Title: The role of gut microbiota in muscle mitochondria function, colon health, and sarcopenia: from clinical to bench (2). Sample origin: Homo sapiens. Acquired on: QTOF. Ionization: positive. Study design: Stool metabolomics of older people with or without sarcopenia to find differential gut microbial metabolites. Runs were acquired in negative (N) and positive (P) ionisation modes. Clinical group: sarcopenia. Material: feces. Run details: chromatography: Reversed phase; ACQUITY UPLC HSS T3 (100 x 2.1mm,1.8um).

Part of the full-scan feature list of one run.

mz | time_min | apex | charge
99.092 | 1.07 | 6.8e2 | -
165.113 | 1.07 | 5.8e2 | -
269.159 | 1.07 | 3.5e2 | -
181.108 | 1.08 | 7.7e2 | -
93.045 | 1.08 | 4.8e2 | -
129.514 | 1.08 | 3.9e2 | -
145.097 | 1.09 | 7.0e2 | -
215.175 | 1.09 | 3.6e2 | -
168.112 | 1.10 | 1.3e3 | -
114.127 | 1.10 | 6.6e2 | -
185.129 | 1.10 | 5.3e2 | -
211.180 | 1.10 | 4.6e2 | -
179.964 | 1.10 | 4.0e2 | -
241.999 | 1.10 | 3.5e2 | -
102.128 | 1.10 | 2.8e2 | -
96.044 | 1.10 | 1.5e3 | -
160.107 | 1.10 | 8.2e2 | -
167.092 | 1.10 | 4.6e2 | -
110.060 | 1.10 | 3.3e2 | -
189.124 | 1.11 | 1.5e3 | -
223.144 | 1.11 | 9.3e2 | -
175.108 | 1.11 | 7.5e2 | -
216.069 | 1.11 | 4.7e2 | -
94.040 | 1.11 | 4.0e2 | -
297.181 | 1.11 | 2.5e2 | -
155.081 | 1.12 | 1.8e3 | -
104.053 | 1.12 | 1.7e3 | -
219.134 | 1.12 | 1.5e3 | -
154.097 | 1.12 | 1.4e3 | -
210.112 | 1.12 | 1.1e3 | -
168.065 | 1.12 | 1.1e3 | -
188.128 | 1.12 | 8.0e2 | -
233.201 | 1.12 | 7.7e2 | -
174.113 | 1.12 | 7.7e2 | -
102.055 | 1.12 | 6.9e2 | -
158.091 | 1.12 | 6.6e2 | -
195.116 | 1.12 | 6.5e2 | -
179.127 | 1.12 | 6.4e2 | -
200.175 | 1.12 | 6.0e2 | -
201.123 | 1.12 | 5.7e2 | -
246.145 | 1.12 | 5.3e2 | -
216.134 | 1.12 | 5.2e2 | -
56.050 | 1.12 | 5.1e2 | -
217.118 | 1.12 | 5.0e2 | -
197.128 | 1.12 | 4.7e2 | -
211.115 | 1.12 | 4.6e2 | -
241.154 | 1.12 | 4.1e2 | -
260.124 | 1.12 | 4.1e2 | -
279.128 | 1.12 | 3.5e2 | -
201.159 | 1.12 | 3.4e2 | -
87.044 | 1.12 | 2.9e2 | -
70.065 | 1.13 | 1.4e3 | -
112.050 | 1.13 | 1.3e3 | -
204.134 | 1.13 | 1.1e3 | -
178.086 | 1.13 | 1.0e3 | -
184.060 | 1.13 | 8.7e2 | -
118.069 | 1.13 | 7.9e2 | -
260.160 | 1.13 | 7.9e2 | -
171.113 | 1.13 | 6.8e2 | -
162.058 | 1.13 | 6.6e2 | -
237.125 | 1.13 | 5.7e2 | -
256.122 | 1.13 | 5.1e2 | -
166.053 | 1.13 | 4.5e2 | -
78.035 | 1.13 | 4.4e2 | -
147.045 | 1.13 | 4.1e2 | -
245.112 | 1.13 | 4.1e2 | -
243.135 | 1.13 | 4.0e2 | -
254.103 | 1.13 | 3.9e2 | -
152.107 | 1.13 | 3.9e2 | -
253.155 | 1.13 | 3.9e2 | -
187.108 | 1.13 | 3.8e2 | -
389.240 | 1.13 | 3.7e2 | -
112.087 | 1.13 | 3.7e2 | -
239.146 | 1.13 | 3.6e2 | -
370.171 | 1.13 | 3.2e2 | -
95.049 | 1.13 | 3.2e2 | -
123.044 | 1.14 | 1.1e3 | -
213.123 | 1.14 | 9.1e2 | -
270.097 | 1.14 | 6.8e2 | -
204.086 | 1.14 | 6.8e2 | -
279.170 | 1.14 | 6.8e2 | -
212.053 | 1.14 | 6.6e2 | -
236.113 | 1.14 | 6.3e2 | -
134.059 | 1.14 | 6.0e2 | -
91.055 | 1.14 | 5.9e2 | -
126.066 | 1.14 | 5.6e2 | -
119.050 | 1.14 | 5.2e2 | -
133.561 | 1.14 | 5.1e2 | -
242.104 | 1.14 | 5.0e2 | -
190.071 | 1.14 | 4.8e2 | -
419.182 | 1.14 | 4.8e2 | -
138.052 | 1.14 | 4.1e2 | -
129.103 | 1.14 | 2.7e2 | -
116.071 | 1.15 | 1.4e3 | -
233.149 | 1.15 | 9.2e2 | -
130.050 | 1.15 | 8.4e2 | -
302.134 | 1.15 | 4.8e2 | -
228.088 | 1.15 | 4.5e2 | -
375.190 | 1.15 | 4.4e2 | -
82.049 | 1.15 | 4.2e2 | -
215.102 | 1.15 | 1.7e3 | -
200.102 | 1.15 | 1.2e3 | -
84.045 | 1.15 | 1.2e3 | -
218.085 | 1.15 | 1.1e3 | -
288.117 | 1.15 | 4.7e2 | -
51.477 | 1.15 | 3.8e2 | -
276.106 | 1.15 | 3.5e2 | -
237.086 | 1.16 | 5.8e2 | -
197.094 | 1.16 | 5.4e2 | -
184.097 | 1.16 | 4.8e2 | -
348.175 | 1.16 | 4.3e2 | -
258.105 | 1.16 | 4.1e2 | -
283.127 | 1.16 | 3.2e2 | -
277.122 | 1.16 | 2.8e2 | -
180.102 | 1.17 | 1.3e3 | -
245.159 | 1.17 | 1.2e3 | -
247.129 | 1.17 | 1.1e3 | -
77.039 | 1.17 | 7.1e2 | -
263.113 | 1.17 | 6.7e2 | -
148.060 | 1.17 | 5.2e2 | -
273.154 | 1.17 | 4.4e2 | -
235.118 | 1.17 | 3.9e2 | -
183.112 | 1.17 | 3.7e2 | -
143.118 | 1.17 | 3.6e2 | -
296.149 | 1.17 | 3.5e2 | -
128.070 | 1.17 | 3.5e2 | -
268.025 | 1.17 | 3.4e2 | -
261.145 | 1.18 | 1.2e3 | -
140.069 | 1.18 | 9.7e2 | -
166.085 | 1.18 | 9.0e2 | -
203.175 | 1.18 | 8.1e2 | -
76.076 | 1.18 | 7.0e2 | -
276.155 | 1.18 | 5.6e2 | -
337.146 | 1.18 | 5.5e2 | -
239.104 | 1.18 | 4.4e2 | -
190.107 | 1.18 | 4.0e2 | -
297.145 | 1.18 | 3.9e2 | -
126.021 | 1.18 | 3.3e2 | -
200.128 | 1.18 | 3.2e2 | -
145.008 | 1.18 | 2.9e2 | -
326.076 | 1.18 | 2.8e2 | -
100.076 | 1.19 | 1.6e3 | -
118.086 | 1.19 | 1.5e3 | -
208.097 | 1.19 | 1.4e3 | -
312.145 | 1.19 | 5.2e2 | -
308.122 | 1.19 | 5.1e2 | -
269.114 | 1.19 | 4.8e2 | -
266.157 | 1.19 | 3.7e2 | -
226.154 | 1.19 | 3.7e2 | -
330.155 | 1.19 | 3.4e2 | -
313.145 | 1.19 | 2.9e2 | -
215.139 | 1.19 | 1.1e3 | -
308.083 | 1.19 | 8.1e2 | -
81.070 | 1.19 | 6.7e2 | -
376.128 | 1.19 | 5.2e2 | -
244.128 | 1.19 | 5.2e2 | -
142.123 | 1.19 | 5.1e2 | -
287.168 | 1.19 | 3.7e2 | -
300.149 | 1.19 | 3.7e2 | -
252.051 | 1.19 | 3.3e2 | -
345.179 | 1.19 | 3.2e2 | -
278.124 | 1.19 | 3.2e2 | -
323.122 | 1.19 | 2.5e2 | -
301.143 | 1.20 | 1.8e3 | -
305.055 | 1.20 | 1.3e3 | -
286.139 | 1.20 | 1.2e3 | -
438.215 | 1.20 | 1.1e3 | -
241.119 | 1.20 | 1.1e3 | -
380.182 | 1.20 | 1.0e3 | 1
188.092 | 1.20 | 9.8e2 | -
233.044 | 1.20 | 9.3e2 | -
214.093 | 1.20 | 9.1e2 | -
246.042 | 1.20 | 8.0e2 | -
432.237 | 1.20 | 7.7e2 | -
176.066 | 1.20 | 6.8e2 | -
379.158 | 1.20 | 6.7e2 | -
248.062 | 1.20 | 6.3e2 | -
158.082 | 1.20 | 5.3e2 | -
281.111 | 1.20 | 5.3e2 | -
307.123 | 1.20 | 5.2e2 | -
324.095 | 1.20 | 4.0e2 | -
284.123 | 1.20 | 3.8e2 | -
287.135 | 1.20 | 3.5e2 | -
302.141 | 1.20 | 3.2e2 | -
272.119 | 1.20 | 3.2e2 | -
259.127 | 1.21 | 7.5e2 | -
266.186 | 1.21 | 7.2e2 | -
186.078 | 1.21 | 4.7e2 | -
210.075 | 1.21 | 4.2e2 | -
211.076 | 1.21 | 3.6e2 | -
198.075 | 1.22 | 7.9e2 | -
292.102 | 1.22 | 7.9e2 | -
180.066 | 1.22 | 5.4e2 | -
157.097 | 1.22 | 4.0e2 | -
282.139 | 1.22 | 3.1e2 | -
154.086 | 1.23 | 1.8e3 | -
339.149 | 1.23 | 1.5e3 | 1
242.139 | 1.23 | 8.0e2 | -
141.065 | 1.23 | 6.4e2 | -
228.124 | 1.23 | 5.2e2 | -
253.118 | 1.23 | 5.1e2 | -
185.164 | 1.23 | 4.8e2 | -
328.197 | 1.23 | 3.6e2 | -
229.154 | 1.24 | 1.8e3 | -
239.022 | 1.24 | 1.0e3 | -
216.125 | 1.24 | 6.1e2 | -
275.160 | 1.24 | 4.7e2 | -
202.032 | 1.24 | 4.6e2 | -
283.057 | 1.24 | 4.5e2 | -
163.123 | 1.24 | 4.4e2 | -
221.027 | 1.24 | 4.0e2 | -
251.139 | 1.24 | 3.8e2 | -
108.081 | 1.24 | 2.5e2 | -
274.139 | 1.24 | 1.3e3 | -
122.024 | 1.24 | 1.2e3 | -
202.144 | 1.24 | 9.7e2 | -
235.991 | 1.24 | 9.1e2 | -
94.029 | 1.24 | 8.3e2 | -
107.086 | 1.24 | 4.7e2 | -
113.994 | 1.24 | 4.4e2 | -
237.128 | 1.24 | 4.3e2 | -
234.088 | 1.24 | 4.2e2 | -
223.110 | 1.24 | 4.2e2 | -
137.107 | 1.24 | 4.1e2 | -
279.033 | 1.24 | 4.1e2 | -
112.022 | 1.24 | 3.8e2 | -
201.123 | 1.24 | 3.6e2 | -
207.113 | 1.24 | 3.5e2 | -
218.150 | 1.24 | 3.2e2 | -
238.107 | 1.25 | 1.5e3 | -
140.034 | 1.25 | 1.5e3 | -
156.980 | 1.25 | 1.2e3 | -
346.197 | 1.25 | 1.0e3 | -
166.073 | 1.25 | 1.0e3 | -
262.068 | 1.25 | 8.8e2 | -
201.159 | 1.25 | 6.7e2 | -
293.185 | 1.25 | 5.0e2 | -
133.032 | 1.25 | 4.5e2 | -
252.123 | 1.25 | 4.3e2 | -
231.966 | 1.25 | 4.3e2 | -
234.995 | 1.25 | 4.2e2 | -
186.055 | 1.25 | 4.2e2 | -
254.139 | 1.25 | 3.9e2 | -
331.234 | 1.25 | 3.6e2 | -
197.132 | 1.25 | 3.2e2 | -
230.150 | 1.26 | 9.2e2 | -
242.112 | 1.26 | 8.2e2 | -
266.137 | 1.26 | 5.9e2 | -
158.129 | 1.26 | 3.5e2 | -
65.994 | 1.26 | 3.5e2 | -
51.477 | 1.26 | 3.2e2 | -
156.066 | 1.26 | 3.1e2 | -
281.148 | 1.26 | 2.6e2 | -
96.044 | 1.27 | 1.6e3 | -
217.155 | 1.27 | 1.3e3 | -
195.121 | 1.27 | 9.5e2 | -
382.149 | 1.27 | 8.4e2 | -
170.092 | 1.27 | 4.6e2 | -
87.044 | 1.27 | 4.0e2 | -
295.165 | 1.28 | 6.6e2 | -
249.124 | 1.28 | 6.5e2 | -
228.207 | 1.28 | 5.2e2 | -
270.135 | 1.28 | 5.2e2 | -
251.073 | 1.28 | 4.8e2 | -
311.168 | 1.28 | 3.6e2 | -
257.150 | 1.28 | 3.6e2 | -
257.977 | 1.28 | 3.5e2 | -
283.130 | 1.28 | 3.3e2 | -
69.034 | 1.28 | 2.8e2 | -
213.079 | 1.28 | 2.8e2 | -
185.997 | 1.29 | 1.3e3 | -
167.056 | 1.29 | 1.1e3 | -
173.066 | 1.29 | 9.2e2 | -
107.049 | 1.29 | 8.4e2 | -
302.207 | 1.29 | 7.1e2 | -
332.180 | 1.29 | 7.0e2 | -
267.057 | 1.29 | 6.3e2 | -
179.964 | 1.29 | 6.0e2 | -
150.981 | 1.29 | 5.6e2 | -
199.108 | 1.29 | 5.4e2 | -
204.008 | 1.29 | 5.3e2 | -
117.055 | 1.29 | 5.2e2 | -
327.049 | 1.29 | 4.5e2 | -
103.054 | 1.29 | 4.4e2 | -
255.133 | 1.29 | 3.2e2 | -
301.154 | 1.29 | 2.8e2 | -
298.135 | 1.29 | 2.7e2 | -
138.092 | 1.29 | 1.1e3 | -
168.102 | 1.29 | 6.9e2 | -
200.095 | 1.29 | 4.6e2 | -
211.108 | 1.29 | 3.8e2 | -
288.228 | 1.29 | 3.7e2 | -
153.979 | 1.29 | 2.8e2 | -
270.095 | 1.29 | 2.7e2 | -
222.112 | 1.30 | 1.1e3 | -
176.128 | 1.30 | 9.2e2 | -
288.154 | 1.30 | 5.5e2 | -
255.170 | 1.30 | 5.2e2 | -
178.986 | 1.30 | 5.2e2 | -
112.087 | 1.30 | 5.0e2 | -
147.047 | 1.30 | 4.6e2 | -
179.118 | 1.30 | 3.1e2 | -
111.055 | 1.31 | 1.4e3 | -
152.057 | 1.31 | 1.0e3 | -
74.060 | 1.31 | 7.2e2 | -
129.066 | 1.31 | 5.3e2 | -
98.962 | 1.31 | 3.8e2 | -
188.073 | 1.31 | 3.1e2 | -
203.139 | 1.32 | 1.6e3 | -
125.071 | 1.32 | 7.1e2 | -
217.118 | 1.32 | 6.6e2 | -
309.141 | 1.32 | 5.0e2 | -
342.165 | 1.32 | 4.9e2 | -
215.090 | 1.32 | 2.7e2 | -
239.089 | 1.33 | 1.7e3 | -
127.087 | 1.33 | 1.7e3 | -
208.133 | 1.33 | 1.4e3 | -
181.087 | 1.33 | 9.7e2 | -
299.196 | 1.33 | 8.5e2 | -
93.070 | 1.33 | 7.8e2 | -
267.207 | 1.33 | 7.3e2 | -
167.082 | 1.33 | 7.1e2 | -
182.117 | 1.33 | 4.9e2 | -
299.169 | 1.33 | 4.4e2 | -
177.993 | 1.33 | 4.2e2 | -
100.944 | 1.33 | 3.4e2 | -
236.093 | 1.33 | 3.0e2 | -
199.097 | 1.34 | 1.4e3 | -
169.087 | 1.34 | 1.3e3 | -
245.100 | 1.34 | 7.8e2 | -
285.064 | 1.34 | 3.9e2 | -
241.127 | 1.34 | 1.4e3 | -
186.124 | 1.34 | 1.2e3 | -
151.075 | 1.34 | 9.8e2 | -
209.079 | 1.34 | 8.6e2 | -
267.138 | 1.34 | 5.4e2 | -
105.070 | 1.34 | 3.7e2 | -
258.992 | 1.34 | 2.9e2 | -
263.139 | 1.34 | 2.5e2 | -
225.127 | 1.35 | 1.1e3 | -
112.063 | 1.35 | 6.3e2 | -
221.128 | 1.35 | 6.3e2 | -
243.084 | 1.35 | 5.9e2 | -
124.076 | 1.35 | 3.9e2 | -
282.133 | 1.35 | 3.4e2 | -
230.102 | 1.36 | 1.1e3 | -
98.060 | 1.36 | 9.1e2 | -
157.097 | 1.36 | 7.6e2 | -
256.128 | 1.36 | 7.5e2 | -
138.066 | 1.36 | 7.5e2 | -
252.084 | 1.36 | 6.0e2 | -
245.160 | 1.36 | 5.3e2 | -
172.107 | 1.36 | 4.2e2 | -
322.136 | 1.36 | 3.8e2 | -
232.978 | 1.36 | 3.1e2 | -
142.086 | 1.37 | 1.3e3 | -
111.044 | 1.37 | 8.6e2 | -
235.107 | 1.37 | 3.9e2 | -
110.060 | 1.37 | 3.4e2 | -
139.050 | 1.37 | 3.3e2 | -
78.023 | 1.37 | 3.0e2 | -
166.134 | 1.37 | 3.0e2 | -
166.073 | 1.38 | 9.8e2 | -
193.105 | 1.38 | 3.3e2 | -
300.153 | 1.39 | 7.2e2 | -
183.102 | 1.39 | 6.4e2 | -
234.098 | 1.39 | 5.3e2 | -
98.962 | 1.39 | 4.5e2 | -
272.123 | 1.39 | 3.5e2 | -
242.140 | 1.39 | 3.1e2 | -
295.129 | 1.39 | 2.5e2 | -
148.076 | 1.39 | 1.5e3 | -
241.114 | 1.39 | 8.7e2 | -
182.092 | 1.40 | 1.5e3 | -
126.066 | 1.40 | 6.1e2 | -
214.117 | 1.40 | 5.6e2 | -
83.050 | 1.40 | 3.8e2 | -
223.107 | 1.40 | 3.7e2 | -
255.121 | 1.40 | 2.8e2 | -
166.097 | 1.41 | 5.6e2 | -
251.101 | 1.41 | 4.7e2 | -
228.083 | 1.41 | 4.5e2 | -
310.085 | 1.41 | 4.2e2 | -
188.127 | 1.41 | 3.7e2 | -
87.925 | 1.41 | 3.4e2 | -
102.055 | 1.41 | 3.3e2 | -
221.092 | 1.41 | 2.6e2 | -
187.180 | 1.42 | 1.0e3 | -
239.139 | 1.42 | 6.0e2 | -
226.108 | 1.42 | 4.6e2 | -
114.066 | 1.42 | 4.3e2 | -
297.181 | 1.42 | 3.7e2 | -
204.081 | 1.43 | 8.5e2 | -
127.050 | 1.43 | 7.5e2 | -
253.094 | 1.43 | 6.6e2 | -
330.165 | 1.43 | 5.9e2 | -
119.035 | 1.43 | 4.9e2 | -
94.040 | 1.43 | 4.8e2 | -
226.143 | 1.43 | 4.7e2 | -
187.153 | 1.43 | 4.1e2 | -
